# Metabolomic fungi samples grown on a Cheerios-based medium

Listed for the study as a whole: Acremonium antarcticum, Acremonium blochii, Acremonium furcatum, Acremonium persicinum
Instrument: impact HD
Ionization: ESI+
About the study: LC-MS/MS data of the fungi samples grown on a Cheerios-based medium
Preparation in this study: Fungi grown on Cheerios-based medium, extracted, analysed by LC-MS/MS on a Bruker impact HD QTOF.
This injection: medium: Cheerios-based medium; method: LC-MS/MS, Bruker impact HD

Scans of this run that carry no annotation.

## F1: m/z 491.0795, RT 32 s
ion 163.0386: 49
ion 181.0493: 48
ion 207.0282: 220
ion 208.0322: 45
ion 247.0215: 1000
ion 248.0243: 139
ion 249.0355: 481
ion 250.0406: 47
ion 265.0307: 271
ion 298.9876: 43
ion 301.0229: 54
ion 349.0282: 83
ion 367.0397: 119
ion 385.0494: 62
ion 386.0561: 57
ion 387.0670: 87
ion 413.0438: 117
ion 468.9842: 48

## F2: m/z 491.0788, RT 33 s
ion 207.0313: 328
ion 209.0432: 81
ion 241.0296: 84
ion 247.0218: 1000
ion 248.0263: 110
ion 249.0365: 522
ion 249.1045: 65
ion 251.0423: 60
ion 265.0335: 193
ion 267.0339: 78
ion 312.9396: 67
ion 349.0298: 243
ion 367.0389: 465
ion 368.0450: 67
ion 369.0598: 96
ion 385.0481: 258
ion 386.0332: 86
ion 413.0437: 165

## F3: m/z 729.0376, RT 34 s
ion 207.0275: 167
ion 296.9671: 143
ion 397.9716: 557
ion 412.9963: 230
ion 414.9769: 294
ion 415.0072: 224
ion 440.9867: 363
ion 443.0059: 265
ion 459.0016: 566
ion 466.9759: 188
ion 468.9872: 487
ion 469.9878: 160
ion 484.9789: 1000
ion 485.9846: 266
ion 486.9932: 216
ion 502.9924: 482
ion 503.9938: 151
ion 505.0091: 173

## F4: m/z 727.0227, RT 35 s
ion 207.0294: 116
ion 296.9707: 132
ion 397.9703: 391
ion 398.9758: 118
ion 412.9967: 133
ion 414.9738: 281
ion 415.0088: 178
ion 440.9883: 220
ion 441.9592: 120
ion 459.0008: 409
ion 460.0048: 110
ion 466.9732: 185
ion 468.9862: 153
ion 484.9796: 1000
ion 485.9843: 236
ion 501.9832: 234
ion 502.9932: 347
ion 503.9923: 122

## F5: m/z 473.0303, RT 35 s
ion 179.0295: 97
ion 207.0271: 121
ion 213.0228: 65
ion 241.0287: 113
ion 247.0217: 84
ion 312.9457: 96
ion 321.0396: 62
ion 330.9535: 120
ion 341.0179: 77
ion 349.0302: 994
ion 350.0298: 138
ion 351.0362: 88
ion 367.0387: 1000
ion 368.0421: 317
ion 385.0500: 456
ion 386.0206: 117
ion 386.0557: 77
ion 417.9928: 67

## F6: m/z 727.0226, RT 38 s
ion 207.0273: 130
ion 278.9580: 95
ion 387.0157: 103
ion 397.9717: 531
ion 412.9929: 208
ion 414.9744: 457
ion 415.9812: 87
ion 440.9911: 283
ion 441.9627: 140
ion 458.9963: 282
ion 461.0398: 117
ion 466.9690: 121
ion 484.9806: 1000
ion 485.9846: 261
ion 501.9864: 215
ion 502.9888: 503
ion 503.9968: 117
ion 521.0037: 99

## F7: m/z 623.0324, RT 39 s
ion 207.0280: 409
ion 225.0385: 65
ion 253.0172: 102
ion 289.9434: 82
ion 311.9467: 44
ion 331.9561: 100
ion 351.9606: 67
ion 393.9693: 162
ion 413.9760: 112
ion 415.9735: 139
ion 455.9875: 103
ion 457.9825: 56
ion 475.9924: 185
ion 477.9890: 343
ion 540.0052: 790
ion 541.0076: 97
ion 558.0168: 274
ion 623.0314: 1000

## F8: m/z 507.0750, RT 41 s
ion 193.0507: 21
ion 207.0282: 151
ion 247.0211: 1000
ion 248.0246: 112
ion 249.0247: 27
ion 251.1285: 28
ion 253.1399: 18
ion 265.0327: 247
ion 266.0374: 31
ion 267.1180: 30
ion 349.0299: 26
ion 367.0397: 73
ion 385.0528: 63
ion 400.9965: 27
ion 401.9974: 34
ion 443.0548: 20
ion 445.0195: 18
ion 484.9760: 18

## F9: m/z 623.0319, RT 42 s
ion 193.0495: 94
ion 207.0289: 425
ion 211.0606: 80
ion 253.0168: 94
ion 289.9444: 62
ion 331.9571: 100
ion 393.9710: 200
ion 413.9766: 115
ion 415.9707: 92
ion 455.9887: 168
ion 457.9779: 68
ion 475.9930: 210
ion 477.9883: 313
ion 489.0075: 56
ion 540.0059: 1000
ion 541.0074: 108
ion 558.0161: 296
ion 623.0339: 941

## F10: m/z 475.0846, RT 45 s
ion 165.0550: 77
ion 193.0493: 76
ion 207.0284: 93
ion 211.0587: 51
ion 233.0408: 400
ion 234.0444: 62
ion 247.0215: 1000
ion 248.0244: 94
ion 264.9786: 70
ion 265.0323: 243
ion 282.9917: 77
ion 347.0704: 130
ion 353.0575: 46
ion 367.0416: 73
ion 371.0714: 78
ion 388.0257: 71
ion 415.0570: 44
ion 448.0439: 55

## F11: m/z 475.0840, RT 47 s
ion 165.0539: 77
ion 193.0500: 70
ion 207.0312: 62
ion 211.0603: 49
ion 233.0415: 319
ion 247.0216: 1000
ion 248.0236: 107
ion 264.9783: 60
ion 265.0317: 213
ion 267.1188: 54
ion 282.9907: 70
ion 301.0000: 54
ion 347.0694: 95
ion 349.0262: 59
ion 367.0344: 61
ion 371.0710: 68
ion 415.0573: 48
ion 430.0371: 62

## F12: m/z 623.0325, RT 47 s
ion 207.0283: 144
ion 253.0177: 81
ion 331.9519: 65
ion 333.9513: 48
ion 351.9613: 94
ion 352.9430: 48
ion 393.9710: 153
ion 413.2664: 59
ion 413.9775: 80
ion 415.9713: 134
ion 455.9876: 152
ion 475.9914: 197
ion 477.9893: 316
ion 540.0045: 915
ion 541.0058: 90
ion 558.0150: 282
ion 559.0204: 48
ion 623.0319: 1000

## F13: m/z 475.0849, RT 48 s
ion 165.0539: 68
ion 193.0490: 63
ion 207.0275: 94
ion 233.0427: 341
ion 234.0484: 69
ion 247.0210: 1000
ion 248.0248: 127
ion 265.0317: 300
ion 282.9902: 58
ion 301.0019: 57
ion 347.0703: 75
ion 349.0275: 77
ion 353.0606: 79
ion 367.0358: 49
ion 371.0711: 82
ion 385.0510: 39
ion 387.0147: 39
ion 448.0459: 49

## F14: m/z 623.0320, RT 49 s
ion 207.0285: 78
ion 231.0254: 43
ion 253.0189: 102
ion 269.9353: 39
ion 331.9520: 107
ion 351.9603: 71
ion 393.9722: 155
ion 413.2664: 50
ion 413.9781: 100
ion 415.9727: 127
ion 455.9861: 138
ion 475.9921: 201
ion 477.9890: 308
ion 478.9909: 44
ion 540.0055: 786
ion 541.0073: 83
ion 558.0181: 273
ion 623.0323: 1000

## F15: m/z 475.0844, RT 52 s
ion 165.0538: 80
ion 193.0504: 86
ion 211.0596: 51
ion 233.0437: 376
ion 247.0214: 1000
ion 248.0236: 122
ion 265.0327: 261
ion 282.9881: 75
ion 300.9986: 57
ion 329.0601: 48
ion 347.0704: 104
ion 349.0283: 64
ion 353.0617: 54
ion 367.0404: 112
ion 371.0711: 66
ion 388.0248: 51
ion 415.0610: 52
ion 448.0454: 46

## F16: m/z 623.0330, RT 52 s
ion 207.0282: 131
ion 253.0176: 67
ion 289.9443: 86
ion 331.9563: 79
ion 351.9587: 54
ion 393.9691: 130
ion 395.9687: 47
ion 413.2661: 67
ion 413.9749: 115
ion 415.9761: 97
ion 455.9851: 126
ion 475.9949: 203
ion 477.9887: 303
ion 540.0050: 833
ion 541.0046: 104
ion 558.0179: 235
ion 559.0172: 45
ion 623.0321: 1000

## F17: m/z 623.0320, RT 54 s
ion 207.0281: 100
ion 253.0176: 95
ion 289.9434: 43
ion 331.9548: 104
ion 349.9621: 43
ion 351.9600: 58
ion 393.9730: 161
ion 413.2676: 60
ion 413.9756: 90
ion 415.9703: 107
ion 455.9853: 141
ion 457.9822: 46
ion 475.9926: 170
ion 477.9884: 309
ion 540.0059: 876
ion 541.0049: 86
ion 558.0157: 334
ion 623.0311: 1000

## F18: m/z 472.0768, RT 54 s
ion 165.0551: 75
ion 193.0493: 120
ion 207.0271: 101
ion 211.0589: 73
ion 233.0418: 299
ion 234.0452: 31
ion 247.0218: 1000
ion 248.0240: 37
ion 251.0511: 34
ion 263.1247: 32
ion 265.0317: 266
ion 285.0304: 34
ion 301.0031: 31
ion 367.0391: 71
ion 385.0515: 74
ion 388.0243: 36
ion 430.0326: 62
ion 448.0457: 75

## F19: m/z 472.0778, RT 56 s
ion 165.0547: 78
ion 193.0491: 175
ion 207.0289: 147
ion 211.0583: 100
ion 233.0423: 353
ion 247.0211: 1000
ion 248.0237: 35
ion 251.0509: 32
ion 264.9850: 32
ion 265.0320: 360
ion 301.0040: 36
ion 349.0252: 45
ion 367.0398: 70
ion 385.0521: 75
ion 412.0237: 32
ion 430.0417: 52
ion 448.0445: 61
ion 457.0247: 38

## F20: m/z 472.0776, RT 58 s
ion 165.0546: 95
ion 193.0483: 135
ion 207.0284: 169
ion 211.0581: 104
ion 233.0420: 329
ion 234.0449: 34
ion 247.0206: 1000
ion 248.0225: 54
ion 251.0539: 37
ion 265.0323: 260
ion 265.1049: 33
ion 282.9894: 43
ion 301.0015: 38
ion 349.0270: 52
ion 367.0420: 107
ion 385.0505: 88
ion 388.0262: 40
ion 430.0324: 48

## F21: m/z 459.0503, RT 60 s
ion 165.0537: 766
ion 193.0473: 508
ion 207.0268: 345
ion 211.0587: 196
ion 233.0401: 363
ion 241.0325: 163
ion 249.0360: 392
ion 267.0120: 161
ion 303.0348: 151
ion 329.0599: 233
ion 347.0709: 1000
ion 348.0772: 190
ion 353.0603: 509
ion 356.0480: 229
ion 371.0693: 407
ion 372.0737: 193
ion 373.0415: 192
ion 415.0748: 144

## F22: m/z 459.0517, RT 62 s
ion 165.0538: 1000
ion 193.0476: 944
ion 207.0256: 161
ion 211.0594: 224
ion 233.0401: 739
ion 249.0353: 881
ion 267.0121: 236
ion 285.0281: 198
ion 329.0599: 339
ion 347.0677: 713
ion 353.0595: 510
ion 371.0696: 725
ion 373.0484: 161
ion 375.0672: 264
ion 389.0829: 183
ion 399.0622: 279
ion 415.0600: 161
ion 417.0748: 264

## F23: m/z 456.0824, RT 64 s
ion 165.0546: 690
ion 193.0490: 971
ion 205.0471: 109
ion 207.0288: 182
ion 209.0379: 118
ion 211.0592: 751
ion 212.0636: 117
ion 233.0426: 1000
ion 249.0372: 919
ion 267.0160: 123
ion 285.0262: 152
ion 303.0376: 100
ion 347.0702: 451
ion 353.0611: 208
ion 371.0715: 265
ion 415.0594: 269
ion 427.0090: 96
ion 447.0558: 101

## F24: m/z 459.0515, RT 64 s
ion 165.0542: 680
ion 166.0575: 122
ion 193.0491: 640
ion 207.0318: 165
ion 211.0613: 239
ion 233.0421: 797
ion 234.0454: 161
ion 249.0366: 1000
ion 250.0400: 137
ion 329.0574: 160
ion 347.0706: 449
ion 353.0599: 371
ion 371.0704: 357
ion 375.0683: 241
ion 389.0829: 163
ion 399.0622: 258
ion 415.0670: 124
ion 417.0746: 219

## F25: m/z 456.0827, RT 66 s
ion 165.0542: 515
ion 167.0683: 96
ion 193.0491: 1000
ion 207.0281: 186
ion 209.0451: 105
ion 211.0588: 448
ion 233.0424: 767
ion 249.0386: 665
ion 267.0176: 95
ion 285.0284: 167
ion 303.0396: 184
ion 329.0585: 95
ion 347.0713: 340
ion 353.0600: 127
ion 371.0664: 256
ion 389.0821: 111
ion 415.0551: 150
ion 429.0268: 130

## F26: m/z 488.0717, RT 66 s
ion 165.0539: 160
ion 193.0500: 376
ion 207.0283: 537
ion 211.0619: 181
ion 247.0215: 1000
ion 249.0378: 593
ion 265.0338: 355
ion 301.0011: 259
ion 400.9964: 262
ion 428.0168: 120
ion 429.0266: 126
ion 444.9926: 122
ion 445.0232: 203
ion 446.0286: 124
ion 455.0030: 139
ion 471.0008: 572
ion 472.0037: 119
ion 473.0188: 488

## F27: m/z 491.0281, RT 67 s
ion 165.0549: 261
ion 193.0476: 220
ion 207.0295: 237
ion 238.9986: 151
ion 247.0219: 1000
ion 248.0219: 154
ion 249.0375: 758
ion 265.0323: 225
ion 282.9905: 190
ion 298.9861: 219
ion 300.9998: 228
ion 367.0396: 290
ion 400.9960: 179
ion 427.0124: 182
ion 455.0099: 147
ion 471.0062: 259
ion 472.0081: 166
ion 473.0175: 249

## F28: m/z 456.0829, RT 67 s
ion 165.0542: 808
ion 166.0582: 101
ion 181.0484: 123
ion 193.0488: 1000
ion 194.0555: 100
ion 207.0285: 259
ion 211.0590: 650
ion 212.0642: 100
ion 233.0422: 788
ion 249.0367: 859
ion 267.0150: 174
ion 285.0256: 181
ion 303.0392: 260
ion 347.0710: 448
ion 353.0609: 237
ion 371.0748: 297
ion 415.0574: 117
ion 447.0424: 117

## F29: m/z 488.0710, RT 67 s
ion 165.0548: 257
ion 193.0480: 345
ion 207.0280: 536
ion 211.0594: 141
ion 247.0215: 1000
ion 249.0363: 610
ion 265.0314: 278
ion 282.9903: 125
ion 300.9984: 139
ion 385.0492: 114
ion 400.9978: 386
ion 402.0022: 118
ion 446.0234: 98
ion 455.0081: 124
ion 468.9920: 140
ion 471.0019: 475
ion 472.0053: 198
ion 473.0187: 273

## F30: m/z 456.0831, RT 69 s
ion 165.0542: 519
ion 167.0692: 70
ion 193.0494: 1000
ion 194.0527: 106
ion 207.0306: 101
ion 209.0451: 119
ion 211.0605: 554
ion 233.0429: 563
ion 249.0072: 111
ion 249.0376: 501
ion 285.0277: 143
ion 303.0376: 153
ion 329.0590: 78
ion 347.0741: 194
ion 353.0582: 93
ion 371.0702: 162
ion 389.0799: 76
ion 429.0237: 98

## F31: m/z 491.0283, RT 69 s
ion 165.0538: 196
ion 193.0491: 263
ion 207.0274: 422
ion 247.0213: 1000
ion 249.0373: 579
ion 264.9807: 194
ion 265.0321: 199
ion 282.9889: 348
ion 298.9871: 145
ion 301.0035: 140
ion 385.0012: 131
ion 385.0477: 130
ion 400.9979: 198
ion 429.0192: 157
ion 455.0109: 142
ion 471.0011: 248
ion 472.0068: 218
ion 473.0153: 219

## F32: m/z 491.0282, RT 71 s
ion 165.0536: 326
ion 193.0497: 286
ion 207.0296: 182
ion 247.0220: 1000
ion 249.0370: 398
ion 250.0414: 125
ion 254.9935: 150
ion 264.9821: 130
ion 265.0383: 167
ion 279.1149: 161
ion 281.1352: 133
ion 282.9902: 154
ion 298.9858: 180
ion 401.0034: 186
ion 402.0026: 124
ion 470.9984: 294
ion 472.0087: 190
ion 473.0147: 218

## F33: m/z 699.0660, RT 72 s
ion 193.0488: 67
ion 211.0609: 61
ion 282.9890: 63
ion 301.0004: 67
ion 400.9952: 55
ion 430.0338: 57
ion 431.0424: 104
ion 446.0392: 59
ion 448.0471: 135
ion 457.0205: 143
ion 471.0038: 133
ion 472.0128: 111
ion 473.0226: 302
ion 474.0245: 456
ion 475.0308: 1000
ion 476.0371: 221
ion 477.0359: 93
ion 490.0201: 57

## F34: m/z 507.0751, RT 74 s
ion 207.0289: 16
ion 247.0215: 1000
ion 248.0241: 110
ion 249.0274: 20
ion 265.0325: 250
ion 266.0378: 37
ion 267.1228: 16
ion 283.0403: 11
ion 298.9868: 12
ion 367.0399: 10
ion 385.0493: 12
ion 400.9947: 27
ion 444.9917: 12
ion 468.9891: 34
ion 469.9895: 11
ion 470.9985: 14

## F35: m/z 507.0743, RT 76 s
ion 207.0290: 24
ion 247.0215: 1000
ion 248.0252: 151
ion 265.0324: 256
ion 266.0370: 39
ion 267.1205: 21
ion 280.9721: 14
ion 296.9679: 12
ion 298.9853: 47
ion 367.0406: 44
ion 385.0498: 15
ion 400.9963: 18
ion 426.9769: 13
ion 428.9866: 11
ion 442.9961: 14
ion 468.9904: 46
ion 469.9915: 19
ion 471.0010: 21

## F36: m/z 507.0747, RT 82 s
ion 207.0297: 25
ion 247.0210: 1000
ion 248.0246: 116
ion 249.0293: 18
ion 265.0318: 310
ion 266.0355: 37
ion 267.1215: 11
ion 280.9742: 19
ion 298.9844: 24
ion 367.0374: 19
ion 385.0511: 16
ion 398.9790: 14
ion 400.9977: 41
ion 428.9962: 11
ion 468.9857: 40
ion 469.9865: 29
ion 471.0029: 24
ion 472.0027: 12

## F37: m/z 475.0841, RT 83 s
ion 165.0538: 125
ion 193.0493: 133
ion 207.0285: 154
ion 233.0428: 356
ion 234.0440: 60
ion 247.0218: 1000
ion 248.0232: 151
ion 249.0371: 204
ion 265.0332: 272
ion 347.0717: 81
ion 349.0316: 128
ion 353.0612: 69
ion 367.0407: 209
ion 371.0684: 82
ion 385.0521: 84
ion 397.0462: 59
ion 413.0455: 70
ion 415.0572: 97

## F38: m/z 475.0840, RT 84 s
ion 165.0555: 170
ion 193.0515: 234
ion 207.0292: 468
ion 233.0411: 617
ion 247.0213: 1000
ion 248.0234: 209
ion 249.0366: 641
ion 265.0325: 427
ion 347.0723: 176
ion 349.0298: 313
ion 367.0378: 526
ion 369.0548: 130
ion 385.0490: 168
ion 387.0650: 249
ion 389.0817: 129
ion 397.0469: 126
ion 413.0443: 309
ion 415.0548: 242

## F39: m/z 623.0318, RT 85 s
ion 207.0284: 222
ion 240.0282: 37
ion 253.0197: 127
ion 289.9447: 49
ion 331.9542: 84
ion 351.9591: 54
ion 393.9697: 162
ion 413.9790: 92
ion 415.9728: 96
ion 455.9859: 131
ion 457.9803: 50
ion 475.9928: 180
ion 477.9885: 280
ion 478.9878: 48
ion 540.0067: 766
ion 541.0089: 108
ion 558.0156: 287
ion 623.0336: 1000

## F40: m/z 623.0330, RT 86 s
ion 207.0282: 311
ion 225.0416: 62
ion 231.0215: 63
ion 244.0104: 59
ion 253.0196: 76
ion 289.9415: 58
ion 331.9537: 79
ion 351.9592: 71
ion 393.9685: 166
ion 413.9755: 74
ion 415.9721: 119
ion 455.9879: 158
ion 475.9928: 163
ion 477.9900: 316
ion 540.0061: 838
ion 541.0063: 89
ion 558.0175: 271
ion 623.0320: 1000

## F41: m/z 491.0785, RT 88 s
ion 207.0295: 152
ion 208.0318: 46
ion 209.0442: 50
ion 247.0212: 1000
ion 248.0254: 105
ion 249.0370: 564
ion 250.0411: 73
ion 265.0318: 268
ion 266.0353: 48
ion 267.1190: 55
ion 283.0093: 52
ion 301.0239: 81
ion 349.0323: 67
ion 367.0399: 92
ion 369.0493: 48
ion 385.0496: 82
ion 387.0669: 96
ion 413.0477: 133

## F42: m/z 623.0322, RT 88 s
ion 207.0290: 278
ion 208.0327: 49
ion 253.0190: 84
ion 289.9461: 52
ion 331.9524: 60
ion 351.9604: 76
ion 393.9706: 129
ion 395.9701: 52
ion 413.9753: 107
ion 415.9736: 110
ion 455.9854: 155
ion 468.9849: 52
ion 475.9931: 203
ion 477.9890: 371
ion 540.0059: 755
ion 541.0115: 52
ion 558.0152: 282
ion 623.0319: 1000

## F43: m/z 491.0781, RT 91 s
ion 178.0492: 138
ion 179.0365: 172
ion 206.0439: 160
ion 207.0283: 686
ion 209.0412: 99
ion 247.0218: 1000
ion 248.0242: 96
ion 249.0362: 630
ion 250.0379: 93
ion 265.0323: 296
ion 349.0276: 256
ion 367.0382: 546
ion 368.0440: 156
ion 369.0526: 108
ion 385.0484: 332
ion 386.0523: 99
ion 387.0621: 118
ion 413.0451: 215

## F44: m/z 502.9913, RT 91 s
ion 179.0332: 95
ion 207.0283: 410
ion 208.0327: 55
ion 225.0390: 73
ion 247.0211: 1000
ion 265.0329: 231
ion 296.9693: 28
ion 298.9868: 94
ion 397.9715: 91
ion 398.9755: 27
ion 412.9886: 35
ion 414.9757: 39
ion 426.9795: 33
ion 440.9575: 78
ion 442.9935: 32
ion 459.0004: 26
ion 468.9867: 231
ion 484.9787: 31

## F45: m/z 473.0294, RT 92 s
ion 179.0344: 177
ion 207.0304: 346
ion 223.0200: 101
ion 233.0428: 191
ion 241.0303: 127
ion 247.0183: 121
ion 298.9801: 109
ion 349.0280: 1000
ion 350.0306: 173
ion 357.0529: 100
ion 367.0391: 985
ion 368.0412: 419
ion 369.0526: 142
ion 385.0495: 686
ion 386.0255: 156
ion 386.0576: 163
ion 387.0621: 155
ion 413.0421: 183

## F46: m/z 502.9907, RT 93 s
ion 179.0337: 62
ion 207.0276: 452
ion 208.0310: 62
ion 209.0285: 26
ion 225.0380: 23
ion 231.0242: 28
ion 247.0212: 1000
ion 253.0191: 31
ion 265.0316: 250
ion 296.9681: 52
ion 370.9819: 24
ion 397.9733: 80
ion 398.9760: 24
ion 414.9788: 56
ion 440.9531: 90
ion 441.9589: 23
ion 468.9899: 46
ion 484.9749: 23

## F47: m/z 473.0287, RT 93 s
ion 179.0337: 116
ion 207.0284: 271
ion 208.0334: 40
ion 223.0168: 63
ion 231.0202: 45
ion 233.0412: 245
ion 247.0246: 91
ion 268.9736: 48
ion 296.9729: 58
ion 298.9988: 39
ion 339.0446: 43
ion 349.0288: 727
ion 350.0324: 94
ion 359.0667: 38
ion 367.0381: 1000
ion 368.0398: 187
ion 385.0493: 331
ion 386.0315: 63

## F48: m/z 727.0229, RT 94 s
ion 207.0301: 178
ion 278.9584: 145
ion 296.9663: 161
ion 397.9708: 569
ion 412.9966: 303
ion 414.9771: 454
ion 415.0079: 236
ion 440.9595: 185
ion 440.9868: 264
ion 441.9592: 310
ion 459.0030: 564
ion 460.0033: 146
ion 461.0343: 197
ion 466.9687: 236
ion 484.9799: 1000
ion 485.9861: 362
ion 501.9805: 279
ion 502.9923: 638

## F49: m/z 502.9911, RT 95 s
ion 179.0326: 44
ion 207.0285: 367
ion 225.0367: 37
ion 231.0278: 25
ion 247.0219: 1000
ion 265.0321: 277
ion 268.9716: 27
ion 278.9576: 34
ion 296.9671: 35
ion 299.0070: 26
ion 397.9713: 95
ion 398.9780: 31
ion 412.9960: 35
ion 414.9737: 66
ion 440.9549: 79
ion 441.9601: 28
ion 466.9678: 24
ion 484.9802: 66

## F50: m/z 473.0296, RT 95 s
ion 179.0340: 243
ion 191.0038: 60
ion 207.0273: 413
ion 223.0150: 86
ion 233.0413: 317
ion 241.0276: 128
ion 247.0213: 112
ion 250.9626: 68
ion 296.9719: 68
ion 339.0451: 56
ion 349.0291: 814
ion 350.0364: 163
ion 367.0393: 1000
ion 368.0434: 191
ion 369.0505: 85
ion 384.9955: 55
ion 385.0507: 469
ion 386.0533: 56

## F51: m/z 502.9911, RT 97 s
ion 179.0341: 40
ion 207.0291: 269
ion 208.0326: 36
ion 225.0392: 22
ion 231.0216: 21
ion 247.0214: 1000
ion 253.0187: 35
ion 265.0327: 293
ion 268.9779: 28
ion 296.9712: 27
ion 297.9773: 20
ion 397.9720: 91
ion 398.9714: 35
ion 412.9927: 25
ion 414.9779: 58
ion 433.9972: 20
ion 440.9537: 65
ion 484.9800: 31

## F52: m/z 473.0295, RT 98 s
ion 179.0314: 103
ion 180.0364: 39
ion 207.0298: 288
ion 209.0122: 38
ion 223.0205: 37
ion 233.0433: 171
ion 241.0322: 55
ion 247.0197: 65
ion 339.0513: 43
ion 349.0305: 496
ion 350.0343: 109
ion 357.0582: 70
ion 359.0394: 48
ion 367.0392: 1000
ion 368.0434: 185
ion 369.0471: 47
ion 385.0497: 399
ion 386.0432: 120

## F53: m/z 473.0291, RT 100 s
ion 179.0333: 78
ion 207.0288: 431
ion 223.0168: 87
ion 233.0386: 124
ion 241.0289: 95
ion 245.0335: 48
ion 247.0208: 129
ion 249.0388: 59
ion 339.0464: 49
ion 349.0284: 748
ion 350.0341: 233
ion 357.0577: 74
ion 367.0386: 1000
ion 368.0422: 295
ion 385.0482: 505
ion 386.0363: 70
ion 386.0565: 81
ion 397.9763: 55

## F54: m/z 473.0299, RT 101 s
ion 179.0342: 103
ion 207.0292: 328
ion 223.0203: 92
ion 232.0602: 43
ion 233.0437: 134
ion 247.0206: 214
ion 265.0292: 44
ion 315.0465: 44
ion 339.0398: 53
ion 349.0295: 1000
ion 350.0334: 134
ion 351.0340: 53
ion 357.0585: 60
ion 367.0398: 930
ion 368.0433: 240
ion 385.0522: 529
ion 386.0425: 106
ion 397.9769: 43

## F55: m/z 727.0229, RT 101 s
ion 207.0305: 112
ion 296.9705: 104
ion 397.9713: 389
ion 398.9733: 135
ion 412.9920: 130
ion 414.9742: 344
ion 415.0095: 166
ion 440.9570: 119
ion 440.9908: 243
ion 441.9636: 155
ion 459.0011: 482
ion 459.9992: 115
ion 482.9855: 93
ion 484.9810: 1000
ion 485.9857: 160
ion 501.9842: 271
ion 502.9885: 400
ion 503.9908: 87

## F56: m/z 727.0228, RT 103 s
ion 207.0275: 108
ion 317.0202: 84
ion 397.9712: 351
ion 412.9920: 137
ion 414.9745: 495
ion 415.9792: 119
ion 440.9571: 161
ion 440.9901: 261
ion 441.9582: 161
ion 459.0017: 445
ion 460.0008: 95
ion 461.0406: 134
ion 466.9680: 87
ion 484.9816: 1000
ion 485.9829: 227
ion 501.9828: 199
ion 502.9879: 379
ion 521.0015: 102

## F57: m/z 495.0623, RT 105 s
ion 179.0316: 50
ion 207.0286: 1000
ion 208.0326: 135
ion 225.0383: 111
ion 225.1072: 51
ion 231.0259: 123
ion 240.0267: 71
ion 253.0173: 125
ion 267.1189: 52
ion 295.1545: 51
ion 296.9674: 49
ion 368.0394: 81
ion 386.0583: 68
ion 397.9698: 81
ion 412.9962: 51
ion 459.0040: 84
ion 484.9775: 169
ion 485.9884: 50

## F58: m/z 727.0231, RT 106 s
ion 207.0285: 73
ion 296.9681: 73
ion 397.9724: 358
ion 398.9777: 91
ion 412.9939: 140
ion 414.9746: 436
ion 415.9812: 81
ion 440.9569: 161
ion 440.9894: 205
ion 441.9601: 123
ion 459.0015: 346
ion 459.9724: 74
ion 482.9870: 82
ion 484.9808: 1000
ion 485.9879: 242
ion 501.9848: 197
ion 502.9909: 375
ion 503.9943: 111

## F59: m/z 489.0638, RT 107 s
ion 178.0483: 107
ion 179.0316: 110
ion 191.0009: 90
ion 206.0443: 58
ion 207.0288: 485
ion 208.0312: 65
ion 247.0213: 1000
ion 248.0250: 140
ion 249.0385: 58
ion 249.1072: 53
ion 265.0316: 341
ion 266.0353: 61
ion 349.0302: 283
ion 350.0354: 66
ion 367.0387: 667
ion 368.0432: 79
ion 385.0496: 431
ion 386.0497: 65

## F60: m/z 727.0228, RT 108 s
ion 207.0273: 141
ion 296.9683: 114
ion 397.9710: 401
ion 398.9744: 101
ion 412.9939: 209
ion 414.9735: 441
ion 415.9783: 157
ion 440.9567: 161
ion 440.9894: 189
ion 441.9632: 156
ion 458.9996: 437
ion 460.0097: 90
ion 484.9814: 1000
ion 485.9810: 324
ion 501.9846: 252
ion 502.9897: 357
ion 503.9911: 94
ion 521.0021: 116

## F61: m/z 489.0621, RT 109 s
ion 178.0485: 55
ion 179.0337: 87
ion 206.0432: 86
ion 207.0290: 391
ion 208.0340: 72
ion 231.0263: 59
ion 247.0215: 1000
ion 248.0241: 109
ion 248.0530: 58
ion 249.0539: 52
ion 253.0197: 59
ion 265.0325: 290
ion 299.0034: 56
ion 349.0298: 271
ion 367.0381: 555
ion 368.0405: 99
ion 385.0496: 287
ion 429.0412: 54

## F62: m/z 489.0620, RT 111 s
ion 191.0009: 77
ion 206.0455: 76
ion 207.0292: 453
ion 208.0314: 60
ion 227.0231: 101
ion 247.0214: 1000
ion 248.0236: 161
ion 248.0498: 120
ion 249.0345: 89
ion 253.0162: 68
ion 265.0325: 338
ion 349.0283: 335
ion 350.0333: 70
ion 367.0402: 614
ion 368.0434: 98
ion 385.0493: 398
ion 386.0191: 61
ion 386.0561: 75

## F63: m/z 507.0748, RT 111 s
ion 207.0273: 32
ion 247.0215: 1000
ion 248.0247: 113
ion 249.0274: 13
ion 265.0321: 247
ion 266.0364: 31
ion 267.1194: 18
ion 349.0296: 11
ion 367.0404: 31
ion 385.0506: 20

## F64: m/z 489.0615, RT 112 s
ion 165.0149: 44
ion 178.0504: 159
ion 179.0310: 101
ion 206.0448: 125
ion 207.0286: 419
ion 208.0319: 85
ion 218.0353: 57
ion 231.0278: 43
ion 247.0213: 1000
ion 248.0254: 109
ion 249.0419: 87
ion 265.0321: 301
ion 281.1406: 45
ion 296.9691: 58
ion 349.0282: 312
ion 367.0387: 586
ion 368.0440: 110
ion 385.0512: 488

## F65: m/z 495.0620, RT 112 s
ion 191.0023: 68
ion 207.0282: 1000
ion 208.0286: 103
ion 225.0386: 54
ion 239.1271: 50
ion 240.0340: 88
ion 251.1247: 96
ion 253.0198: 92
ion 253.1070: 80
ion 253.1416: 86
ion 267.1216: 66
ion 368.0387: 86
ion 386.0525: 85
ion 397.9712: 94
ion 440.9910: 48
ion 459.0070: 75
ion 461.0455: 64
ion 484.9778: 119

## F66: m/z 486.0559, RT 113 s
ion 179.0333: 89
ion 207.0285: 1000
ion 208.0345: 113
ion 218.0343: 64
ion 222.0201: 48
ion 225.0379: 59
ion 227.0271: 47
ion 240.0278: 101
ion 244.0125: 89
ion 245.0351: 60
ion 247.0213: 903
ion 248.0289: 66
ion 253.0178: 164
ion 265.0312: 386
ion 280.9948: 53
ion 296.9677: 66
ion 397.9651: 64
ion 441.0024: 57

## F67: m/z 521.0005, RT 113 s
ion 207.0282: 422
ion 263.0181: 105
ion 270.9552: 149
ion 279.1184: 144
ion 281.0072: 121
ion 281.1361: 280
ion 296.9673: 170
ion 342.9922: 198
ion 370.9757: 111
ion 388.9914: 165
ion 397.9683: 116
ion 412.9890: 134
ion 414.9744: 853
ion 415.9772: 302
ion 432.9813: 126
ion 440.9551: 1000
ion 441.9564: 349
ion 501.9843: 106

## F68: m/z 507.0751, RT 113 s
ion 207.0288: 34
ion 247.0215: 1000
ion 248.0257: 118
ion 249.0262: 19
ion 265.0326: 269
ion 266.0357: 21
ion 267.1202: 22
ion 283.0416: 12
ion 349.0308: 14
ion 367.0370: 26
ion 385.0485: 22

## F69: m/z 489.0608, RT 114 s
ion 178.0488: 110
ion 179.0332: 70
ion 191.0007: 147
ion 206.0451: 124
ion 207.0292: 491
ion 208.0316: 96
ion 227.0243: 77
ion 247.0208: 1000
ion 248.0258: 84
ion 248.0550: 139
ion 249.0432: 99
ion 249.1107: 83
ion 265.0322: 328
ion 349.0299: 191
ion 350.0305: 88
ion 367.0407: 699
ion 368.0418: 93
ion 385.0489: 400

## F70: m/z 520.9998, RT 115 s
ion 179.0318: 81
ion 207.0284: 345
ion 263.0165: 141
ion 265.1043: 104
ion 268.9760: 111
ion 277.0660: 82
ion 281.1012: 128
ion 281.1328: 124
ion 342.9966: 167
ion 388.9964: 170
ion 397.9728: 156
ion 412.9994: 150
ion 414.9752: 1000
ion 415.9785: 132
ion 440.9530: 789
ion 441.9574: 161
ion 458.9680: 162
ion 484.9846: 84

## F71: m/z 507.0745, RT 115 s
ion 207.0286: 28
ion 247.0212: 1000
ion 248.0255: 120
ion 249.0286: 14
ion 265.0322: 250
ion 266.0359: 31
ion 267.1199: 26
ion 349.0282: 11
ion 367.0378: 23
ion 385.0500: 26

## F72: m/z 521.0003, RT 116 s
ion 207.0288: 437
ion 268.9738: 100
ion 279.1213: 108
ion 281.1358: 218
ion 309.1657: 177
ion 342.9943: 215
ion 344.9688: 122
ion 388.9931: 109
ion 397.9739: 235
ion 412.9890: 125
ion 414.9740: 873
ion 415.9787: 422
ion 432.9881: 113
ion 440.9563: 1000
ion 441.9604: 329
ion 458.9591: 183
ion 484.9785: 125
ion 501.9895: 104

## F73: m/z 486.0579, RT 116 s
ion 179.0328: 105
ion 190.9985: 62
ion 207.0280: 1000
ion 208.0314: 88
ion 209.0124: 63
ion 225.0389: 48
ion 225.1098: 50
ion 247.0213: 872
ion 247.0563: 97
ion 248.0542: 63
ion 253.0202: 122
ion 262.0251: 50
ion 265.0331: 247
ion 299.0071: 70
ion 317.0174: 50
ion 397.9729: 125
ion 441.9648: 80
ion 459.0000: 74

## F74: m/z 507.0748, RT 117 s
ion 207.0294: 30
ion 247.0213: 1000
ion 248.0250: 118
ion 249.0280: 17
ion 265.0316: 282
ion 265.1057: 10
ion 266.0363: 31
ion 267.1183: 25
ion 349.0312: 13
ion 367.0406: 28
ion 385.0496: 27
